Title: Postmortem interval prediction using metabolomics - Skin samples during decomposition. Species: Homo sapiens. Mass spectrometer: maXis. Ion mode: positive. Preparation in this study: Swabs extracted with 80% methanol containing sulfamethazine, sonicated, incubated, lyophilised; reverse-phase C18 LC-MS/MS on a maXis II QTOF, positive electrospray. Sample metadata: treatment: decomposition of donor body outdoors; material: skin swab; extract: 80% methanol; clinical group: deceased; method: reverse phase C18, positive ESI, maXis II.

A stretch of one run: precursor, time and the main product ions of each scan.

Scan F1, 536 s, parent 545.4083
Mass;Abund
543.4616;8
543.3029;6
542.4534;6
528.4510;7
412.3019;5
411.3589;6
384.3312;6
383.3165;7
319.2301;11
297.2396;8
289.8644;9
289.1149;7
280.1866;8
276.2257;8
263.1362;11
262.2328;6
262.1464;20
261.1480;100
261.1002;6
233.1565;8
152.1792;8
133.0824;8

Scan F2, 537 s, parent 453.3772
Mass;Abund
451.3186;47
422.3105;43
411.3115;46
394.3537;45
393.3602;86
311.2683;64
304.2186;50
269.2327;44
263.1852;43
261.1815;89
255.1958;59
243.2026;84
203.1722;100
189.1560;71
187.1447;51
147.1151;46
145.0985;46
137.1367;60
123.1093;49
121.0984;59
107.0903;48
95.0882;78

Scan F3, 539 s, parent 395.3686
Mass;Abund
395.3637;100
393.3159;19
377.3105;12
377.2047;13
315.3035;13
307.2474;16
299.2826;15
281.2287;14
275.2490;13
272.1731;18
264.2730;16
253.1819;15
250.1396;13
247.2308;13
205.1930;15
182.1929;13
177.0846;14
160.1096;14
147.1168;14
145.1028;18
139.1367;13
119.0848;19

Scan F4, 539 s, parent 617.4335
Mass;Abund
617.4379;100
615.4852;27
615.4380;35
615.3960;16
614.4979;15
598.4557;16
579.4632;18
411.3641;17
383.3723;13
368.3345;13
334.2032;18
301.2221;13
289.2631;15
289.1412;17
283.2477;13
279.1610;14
277.2197;13
267.1214;20
255.2358;17
221.1149;14
195.1400;17
149.0963;14

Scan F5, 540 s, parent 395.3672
Mass;Abund
395.3662;100
393.3184;46
393.2933;36
393.1930;12
355.1811;12
341.3008;12
337.0128;12
283.2474;11
269.2151;13
269.1607;12
268.1825;14
241.1506;16
223.1374;12
213.1529;12
179.1770;13
173.1312;38
147.1137;14
147.0930;13
143.0777;13
133.1053;17
111.1207;15
81.0639;13

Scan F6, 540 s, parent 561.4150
Mass;Abund
561.4155;100
559.3883;9
543.4830;8
419.2601;6
304.1797;7
303.1924;12
277.1985;8
277.1249;11
265.1755;6
263.1339;6
262.2543;12
261.2438;6
245.2202;7
227.2097;6
203.1140;6
191.1075;7
190.0280;7
185.1534;7
183.1036;8
157.1202;8
119.0921;7
117.0859;9

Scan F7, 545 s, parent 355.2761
Mass;Abund
219.1216;62
159.0930;100
133.1046;81

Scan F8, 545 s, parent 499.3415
Mass;Abund
499.3473;100
497.3484;5
497.3154;3
496.4134;14
495.3498;3
485.3860;4
480.4310;4
456.3023;5
401.2124;5
380.3296;4
336.1676;6
319.3328;8
263.1948;6
261.1112;10
255.2249;12
243.1330;14
227.2037;7
216.1025;5
215.1044;6
175.1499;5
171.0994;7
127.1502;8

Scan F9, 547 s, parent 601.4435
Mass;Abund
601.4424;57
599.4563;8
428.3363;7
413.3636;12
412.3628;18
412.3120;6
411.4403;5
411.3653;78
411.2959;8
318.1800;16
317.1704;100
317.1216;9
312.2653;5
296.1987;5
288.2373;5
283.0547;5
271.1906;5
267.1856;5
243.1505;6
187.1488;6
153.0924;6
109.0995;6

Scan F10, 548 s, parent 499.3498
Mass;Abund
499.3503;100
497.3966;4
497.3483;9
496.4109;5
496.3828;8
496.2762;4
481.3995;7
479.3094;8
359.3059;4
311.2570;3
282.1450;9
263.2050;9
243.1028;6
233.0669;4
216.1019;8
215.1087;22
127.1527;9

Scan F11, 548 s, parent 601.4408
Mass;Abund
601.4454;21
599.4838;4
599.4592;4
599.4102;3
598.4557;4
413.3572;7
413.2624;4
412.3639;40
411.3602;100
411.2459;3
319.1839;3
318.1743;7
317.1709;21
261.1167;3
233.1731;2
215.1416;2
157.0947;2
124.0840;3

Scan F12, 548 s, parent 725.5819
Mass;Abund
725.5883;100
723.5670;15
722.5451;4
721.6334;4
709.5874;4
708.5627;4
546.5263;4
531.5248;4
411.3491;3
387.2109;4
291.1183;5
286.2873;4
284.2594;8
283.2724;4
280.2454;4
268.0980;3
267.1696;4
263.2574;5
262.2532;22
245.1449;6
197.1217;4
125.1373;3

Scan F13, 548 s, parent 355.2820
Mass;Abund
311.1624;100
222.0497;81
205.2012;79

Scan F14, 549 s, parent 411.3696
Mass;Abund
411.3650;100
409.3906;36
409.3280;9
274.2637;11
273.2006;8
269.1862;10
259.2391;9
257.2300;10
231.1888;9
215.1817;10
215.1461;10
211.1276;10
191.1348;8
188.1386;9
177.1723;9
171.1169;10
165.1567;9
145.0721;10
135.0915;9
108.0983;9
107.0790;10
95.0855;20

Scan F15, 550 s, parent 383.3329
Mass;Abund
383.3272;100
381.3260;5
365.3079;7
325.3041;8
296.7665;10
272.2234;9
254.2153;8
247.2355;8
215.1320;10
199.1228;6
189.1291;7
182.1118;6
176.1233;9
172.1237;8
163.1541;6
161.1377;6
123.1229;8
111.1203;6
109.1040;7
109.0847;8
109.0651;7
97.0609;7

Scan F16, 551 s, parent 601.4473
Mass;Abund
601.4384;85
599.4694;9
599.4405;8
598.4761;18
581.4410;7
412.3611;16
411.3589;80
383.3401;9
365.1289;9
319.1807;15
318.1748;23
317.1667;100
316.1414;7
315.1579;9
280.2023;7
278.1887;7
269.2429;8
261.1056;9
221.2154;7
175.1570;9
175.1353;7
142.1004;9

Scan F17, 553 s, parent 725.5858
Mass;Abund
725.5837;100
723.5664;28
723.4690;4
723.4146;3
722.6302;3
722.5690;4
722.4502;3
708.5828;4
665.4223;3
563.3893;3
546.5117;6
546.4746;3
495.8304;3
464.3689;3
412.3488;4
411.3596;4
331.2126;4
309.2778;8
307.2593;6
307.2200;3
263.2491;3
262.2533;14

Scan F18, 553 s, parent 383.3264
Mass;Abund
383.3307;100
381.3926;22
381.3665;14
381.1906;13
299.2730;16
247.2425;32
240.0648;13
179.1817;11
177.1669;17
173.1256;15
167.1453;6
163.8775;13
163.1630;22
95.0908;19
91.0622;14
80.0461;22

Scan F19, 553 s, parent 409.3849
Mass;Abund
393.4012;28
293.0562;34
287.2680;29
274.2662;28
269.2068;26
267.2147;40
246.2198;39
233.2114;32
208.1800;31
199.1070;41
189.1591;100
189.1255;60
175.1389;49
173.1288;44
167.0617;47
163.1110;40
159.1210;37
149.1168;38
135.1089;41
121.1014;64
109.0966;13
95.0888;67

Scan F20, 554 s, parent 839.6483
Mass;Abund
839.6545;100
837.7001;3
837.6473;4
836.7126;4
836.6505;4
836.0383;4
835.7214;5
680.5958;13
679.6035;3
663.6094;5
662.5959;5
546.3802;3
408.3688;3
335.2230;4
310.2701;5
309.2816;5
280.2062;3
278.2399;5
261.2227;7
228.1870;3
227.2015;24
177.1147;5

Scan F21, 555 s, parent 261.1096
Mass;Abund
261.1079;100
182.1248;3
139.0307;15

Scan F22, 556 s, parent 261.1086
Mass;Abund
261.1060;100
243.2027;15
133.1042;4
121.0668;22

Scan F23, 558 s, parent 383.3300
Mass;Abund
383.3343;100
381.3302;7
365.3173;6
319.1854;4
271.2286;6
256.1843;3
248.2292;5
213.1648;6
207.2130;5
203.1800;6
169.1015;7
163.1447;7
158.0722;6
151.1049;2
137.1342;6
125.1307;6

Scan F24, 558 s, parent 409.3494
Mass;Abund
409.3462;100
407.3721;21
407.2442;16
406.9117;8
405.7274;10
394.3510;7
392.3779;13
324.3306;18
257.2335;14
253.1978;16
207.2182;19
191.1892;17
182.8019;4
177.1632;13
174.1114;28
163.1518;18
157.0946;12
135.1219;14
109.1012;6
107.0892;15
95.0877;20
81.0674;22

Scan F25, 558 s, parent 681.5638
Mass;Abund
681.5679;100
679.5424;35
679.4234;3
679.3717;5
500.6086;3
401.2133;3
377.2339;3
366.1349;9
366.0795;3
365.1358;26
338.1099;8
337.1044;10
337.0702;3
309.2583;4
308.1319;3
307.2552;10
284.2631;4
258.1327;3
234.2050;3
137.1120;3
95.0836;3
95.0531;3

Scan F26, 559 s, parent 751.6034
Mass;Abund
751.6049;100
749.5814;4
749.5352;5
749.4157;4
748.6203;4
711.9562;4
471.3098;4
469.3580;4
387.2650;4
365.1472;3
311.3068;3
310.2663;6
284.2556;6
283.2551;6
264.1841;4
243.8964;3
227.2038;25
227.1786;7
183.1339;4
161.1439;5
108.0858;4
95.0758;4

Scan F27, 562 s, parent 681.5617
Mass;Abund
681.5631;100
679.5419;57
678.5296;3
401.2321;2
399.2133;2
397.3114;1
366.1340;6
365.1348;18
365.0397;1
362.2425;1
361.2222;3
343.2264;2
337.1039;7
309.2785;2
308.2631;2
307.2554;6
284.2460;3
239.1441;2
205.1395;2
163.1578;2
139.0767;2
135.1017;2

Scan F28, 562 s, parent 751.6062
Mass;Abund
751.6013;100
749.5530;6
748.6532;6
732.5591;4
539.3879;3
462.3059;3
310.2952;5
310.2703;5
309.2785;12
309.2215;4
284.2570;4
283.2643;15
265.1637;4
228.2023;17
227.2013;61
177.1162;5
133.0891;7
117.0961;3
109.0999;5
97.0975;3
93.0719;4
86.9169;4

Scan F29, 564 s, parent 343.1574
Mass;Abund
341.2180;17
164.0763;17
163.0807;100
105.0365;34

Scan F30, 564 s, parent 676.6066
Mass;Abund
676.6129;38
674.6035;14
674.4852;9
659.5728;7
639.5473;13
439.3002;5
391.2410;6
365.1388;35
337.1035;9
309.2698;8
308.2674;11
307.2634;40
284.2686;25
284.2332;5
283.2618;100
277.1838;5
243.2078;5
227.1677;5
195.1227;5
147.1175;5
133.1031;6
133.0856;7

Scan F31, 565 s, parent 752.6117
Mass;Abund
752.6044;96
750.6285;4
750.5789;5
749.5878;3
748.6348;2
691.5854;3
463.0833;3
411.3737;5
389.2824;3
380.1756;2
283.2591;3
271.2686;3
271.2448;3
271.1777;3
262.2591;3
250.2461;3
231.2066;2
228.1996;8
227.2012;100
221.1354;2
203.2346;3
177.1075;5

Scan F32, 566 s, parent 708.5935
Mass;Abund
708.5906;100
706.5773;7
705.5869;6
521.3547;6
505.3149;6
483.3608;5
365.1296;30
315.2715;5
233.1745;6
228.2054;18
228.1584;6
227.1976;90
194.1404;6
183.2141;6
177.1167;9
175.1344;22
171.1210;5
157.1187;5
133.0840;9
117.0945;6
108.0866;6
95.0795;7

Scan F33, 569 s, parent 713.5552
Mass;Abund
713.5532;100
711.6091;4
711.5215;4
710.6178;3
710.5616;3
709.5745;2
703.6129;2
621.4518;2
503.2970;2
429.2852;2
403.2584;3
401.1869;2
303.2284;2
282.2599;2
278.2011;2
228.2070;3
227.1889;6
189.1579;2
175.1328;2
157.1153;3
117.0863;3
97.0649;2

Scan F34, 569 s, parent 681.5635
Mass;Abund
681.5624;100
679.5544;28
678.5471;3
661.5183;2
401.2306;2
401.1335;2
399.2920;2
399.2127;2
366.1402;7
365.1261;8
361.2212;2
338.1152;3
337.1162;9
337.0872;5
309.2834;3
307.2683;5
284.2632;2
283.2421;3
230.1268;2
198.1237;2
165.0965;2
117.0599;2

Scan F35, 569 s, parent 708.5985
Mass;Abund
708.5942;100
706.5818;3
706.4611;3
705.9977;4
696.6384;3
430.3261;3
412.3694;3
389.2725;6
366.1539;4
365.1338;23
331.2408;4
328.2018;4
322.2362;4
283.2570;4
269.2372;4
233.1796;6
228.2083;21
227.1994;77
177.1121;4
117.1008;5
91.0605;3
89.0471;3

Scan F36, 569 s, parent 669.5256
Mass;Abund
669.5311;100
667.5019;4
667.4232;4
667.3878;4
666.5787;7
432.3380;3
387.2473;3
385.2115;3
384.2269;2
325.2151;3
324.2610;3
323.2430;3
323.2105;3
280.2520;3
234.1606;3
233.1587;6
227.2089;4
205.1228;3
191.0937;3
185.0823;2
111.0602;3
109.0649;3

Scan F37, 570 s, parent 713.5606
Mass;Abund
713.5555;100
711.6208;4
711.6008;4
711.5381;5
710.5789;4
709.5870;2
698.5892;2
447.2895;3
439.3746;2
429.2739;2
383.3502;2
373.2280;2
338.0977;2
329.2332;2
324.2719;2
323.2581;4
294.1989;2
228.1382;2
227.2013;2
201.1671;2
117.0995;3
109.0649;2

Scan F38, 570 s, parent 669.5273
Mass;Abund
669.5276;100
667.5172;3
667.4860;2
666.5787;2
386.2679;2
383.2164;2
379.2289;2
327.1816;2
326.1548;1
311.2767;1
295.1554;1
261.1636;2
245.1398;1
234.2324;2
229.1656;2
228.2068;2
227.2086;2
219.0581;2
197.0734;2
177.1650;1
165.0843;2
95.0721;2

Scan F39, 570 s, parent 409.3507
Mass;Abund
409.3502;100
407.3756;6
394.3597;8
393.3600;4
391.3236;9
369.3734;7
368.3871;7
335.2325;8
326.2607;7
251.1805;11
227.1383;21
222.1141;14
197.2269;10
191.1501;8
173.0941;11
167.1701;13
109.1031;12
95.0722;10

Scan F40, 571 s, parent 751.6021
Mass;Abund
751.6063;100
749.6899;1
749.6410;2
748.6735;3
748.5124;4
747.6409;3
695.9426;1
560.4401;1
492.3212;2
475.2814;2
411.3496;2
356.2857;2
351.2248;2
311.3005;2
310.2271;1
309.2886;3
280.2634;1
277.2263;2
262.2514;4
228.2068;2
227.1992;18
185.1249;2

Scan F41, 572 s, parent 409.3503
Mass;Abund
409.3530;100
407.3735;22
407.3458;18
393.2702;17
391.3703;5
391.2468;20
293.2321;14
269.1873;25
255.2261;19
253.2115;14
242.1503;16
233.1491;10
227.1435;15
225.1591;7
216.1862;13
213.1694;18
209.2308;24
175.0921;7
162.1239;16
97.1027;27

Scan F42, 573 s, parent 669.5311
Mass;Abund
669.5298;100
667.5786;3
667.5161;3
666.5578;3
655.5545;1
441.1097;1
440.3661;1
424.3275;1
402.2479;1
399.3600;1
365.1358;2
361.2386;1
361.1985;1
347.2242;1
341.3014;1
323.2286;1
314.2383;1
255.1197;2
242.1633;2
228.2018;4
227.2043;2
225.0932;1

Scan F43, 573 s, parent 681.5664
Mass;Abund
681.5628;100
679.5498;9
678.6041;2
678.5593;2
678.5204;1
678.4689;1
595.3878;1
495.2574;1
401.2075;2
379.2587;3
366.1359;4
365.1341;13
337.2330;2
337.1095;7
309.2816;2
285.2724;1
284.2658;3
283.2722;2
283.2318;1
223.1280;1
223.1122;1
167.0797;1

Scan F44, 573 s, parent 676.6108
Mass;Abund
676.6074;25
674.5902;4
674.5317;3
673.5015;3
659.3119;2
618.5137;2
453.3042;3
397.2908;2
394.2622;2
391.2512;2
366.1188;2
365.1308;8
337.1087;10
285.2527;5
284.2681;21
283.2617;100
267.1172;2
225.1317;2
196.1188;2
185.0874;3
169.1102;2

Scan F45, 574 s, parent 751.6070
Mass;Abund
751.6036;100
749.9841;2
749.6028;2
748.6747;4
748.6232;3
748.5350;2
748.5021;2
747.6426;2
509.3526;2
455.3972;2
451.2679;2
421.2344;2
378.2159;2
309.2532;2
284.2653;2
283.2636;2
283.2476;2
262.2407;2
253.2203;2
243.1868;2
227.1968;9
167.1145;2

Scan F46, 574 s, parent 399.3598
Mass;Abund
399.3639;100
397.3924;11
397.3207;13
397.2773;11
382.3564;10
347.8632;9
325.2905;11
255.1853;11
239.1305;9
227.1686;13
227.1427;14
191.1734;13
189.1278;11
179.1745;10
177.1693;11
162.1268;12
160.1312;12
139.1101;13
123.0351;9
111.1152;18
109.0696;11
95.0573;11

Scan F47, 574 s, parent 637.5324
Mass;Abund
637.5346;100
635.5299;9
635.4587;5
634.5170;7
618.5940;3
439.2860;2
372.4511;2
356.2910;2
355.2728;2
354.2818;3
339.1036;2
337.1036;3
325.1823;3
319.2024;3
309.2871;3
296.2431;2
279.2363;2
262.2543;3
262.1987;2
249.1602;2
221.1398;3
219.1716;2

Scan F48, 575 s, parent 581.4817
Mass;Abund
581.4826;100
579.4667;14
579.4206;4
562.4333;5
528.3878;6
413.3830;7
412.3583;7
411.3553;23
395.3449;9
323.2607;4
299.2500;4
297.2795;4
281.2553;5
263.1862;5
254.2111;4
246.1339;7
228.1898;5
218.1396;5
205.1323;5
193.1571;6
191.1452;6
155.1431;5

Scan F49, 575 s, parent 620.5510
Mass;Abund
604.3732;4
531.4410;4
525.2675;4
455.9961;4
421.2911;4
411.3615;4
360.2485;4
351.2800;5
339.2280;4
313.1657;4
283.2583;5
275.2250;4
271.2074;4
262.2575;5
229.2068;6
228.2018;28
227.2025;100
227.1144;5
183.2094;6
171.1025;5
165.1263;4
117.0925;4

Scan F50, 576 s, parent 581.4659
Mass;Abund
579.5072;40
579.4493;55
578.4702;52
562.5250;71
544.4944;22
538.9581;23
447.2117;28
413.3686;27
412.3697;34
411.3693;100
411.3212;53
325.2792;32
310.2898;22
281.2326;20
263.2386;21
251.1617;26
250.2472;24
233.0791;20
228.1695;25
193.1756;33
123.1255;26
95.0889;22

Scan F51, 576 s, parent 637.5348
Mass;Abund
637.5352;100
635.5867;3
635.5352;20
635.4592;2
634.5582;3
634.5053;3
616.5651;2
442.3283;3
377.3087;3
340.2849;2
329.2349;2
325.2024;2
309.2493;3
284.2703;4
280.2245;2
267.1800;2
263.2348;2
241.2091;2
217.1963;3
193.1186;2
191.1835;3
127.0742;2

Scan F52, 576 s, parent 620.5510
Mass;Abund
620.5503;56
618.5278;5
618.4669;5
617.4786;6
604.4899;7
603.5026;6
395.8848;4
389.2507;8
347.1365;5
335.2239;4
319.1917;5
271.2501;4
255.2123;4
251.1604;5
239.1477;5
228.2044;31
227.1975;100
215.1211;4
209.1126;6
165.1571;5
133.0950;7
109.0627;6

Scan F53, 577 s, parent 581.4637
Mass;Abund
581.4713;100
579.4904;7
563.5110;3
562.5098;10
544.5146;3
527.7623;2
411.3517;3
395.3686;4
385.3037;3
300.2557;2
299.2521;2
280.2683;5
280.2403;3
279.2120;2
263.2692;2
263.2369;2
262.2549;11
229.2110;3
228.1987;3
227.1731;2
210.1267;3
189.1506;3

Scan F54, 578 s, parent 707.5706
Mass;Abund
707.5722;100
705.6260;2
705.5009;3
425.3291;2
397.3843;2
389.2617;3
366.1316;3
365.1315;9
311.2707;3
311.2281;4
310.2904;4
309.2654;6
309.2047;2
301.2144;2
284.2514;3
283.2381;4
271.1351;2
249.1423;2
245.1590;3
233.0820;2
227.2011;3
175.1447;2

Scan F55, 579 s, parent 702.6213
Mass;Abund
702.6253;18
700.5876;3
698.5135;4
687.5977;4
682.6428;5
682.4793;3
681.5483;3
664.1909;3
505.4101;3
404.3463;3
320.1880;3
317.2362;3
311.2899;6
310.2788;23
310.2211;5
310.2048;3
309.2759;100
283.2688;6
227.2073;4
179.1035;3
133.0858;4
88.9334;4

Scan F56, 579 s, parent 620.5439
Mass;Abund
620.5524;52
603.4329;8
563.4030;5
447.2939;8
425.3272;5
421.3631;7
351.9230;6
311.1760;5
309.9641;6
295.2565;7
290.9137;7
241.1969;6
229.1950;5
228.1993;27
227.2005;100
221.1395;5
205.2052;5
189.1205;6
175.1267;5
134.0829;6
117.0965;5
95.0801;6

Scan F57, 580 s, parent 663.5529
Mass;Abund
663.5549;100
648.5740;5
619.8710;5
572.4201;4
427.4010;5
383.1487;5
381.2123;6
361.2354;5
325.1829;6
310.2789;16
284.2769;7
284.2518;5
284.1826;5
283.2653;7
269.2513;5
267.1408;4
227.1999;49
227.1605;16
221.1353;7
133.0838;5
117.0717;9
95.0911;9

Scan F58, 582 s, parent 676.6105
Mass;Abund
676.6014;31
673.4951;3
659.5974;3
477.3864;4
397.2922;3
393.3485;4
377.2310;4
366.1259;3
365.1390;20
365.0809;6
365.0258;3
337.1091;8
335.2336;3
325.2788;5
285.2632;4
284.2682;23
284.2068;3
283.2567;100
271.2664;9
211.0968;3
133.0883;6
127.1359;4

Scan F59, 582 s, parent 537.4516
Mass;Abund
537.4439;100
535.4304;7
535.2896;4
519.4964;4
503.3383;5
489.6957;5
284.3015;6
282.2842;5
271.2124;4
191.1799;6
163.1179;5
151.1115;6

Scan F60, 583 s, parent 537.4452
Mass;Abund
537.4501;100
535.4296;4
535.4039;4
519.5215;2
490.8341;6
461.4105;8
325.1682;5
299.3116;6
280.2636;10
263.2236;4
252.1958;6
225.1366;2
220.2160;4

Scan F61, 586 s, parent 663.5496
Mass;Abund
663.5496;100
661.6043;2
661.5485;2
661.4426;2
661.2727;2
632.5630;2
605.0740;2
496.2897;2
363.2621;3
337.1046;4
321.1650;2
310.2691;2
309.2619;2
284.2711;4
283.2679;3
280.2559;2
270.1378;2
227.1978;2
227.1700;2
216.1350;2
168.0615;2
167.1102;2

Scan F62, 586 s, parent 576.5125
Mass;Abund
576.5165;19
559.4786;12
515.4726;5
485.3755;11
479.3239;5
417.1113;7
413.3302;6
413.2872;11
365.1075;5
337.1145;5
337.0938;6
305.1111;7
297.1809;9
291.2001;5
290.2093;9
228.1911;22
227.2023;100
227.1397;10
166.1035;6
163.0863;11
147.1170;5
94.0617;10

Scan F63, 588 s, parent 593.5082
Mass;Abund
593.5123;100
591.4872;5
574.5217;4
425.2998;4
423.0610;6
422.3624;4
411.3734;8
340.2797;6
326.2267;6
311.2519;5
296.1622;5
284.2984;8
284.2445;5
277.0626;4
263.2385;6
229.2035;7
227.2130;7
207.9303;4
185.0752;6
121.1042;6
119.0909;6
95.0383;6
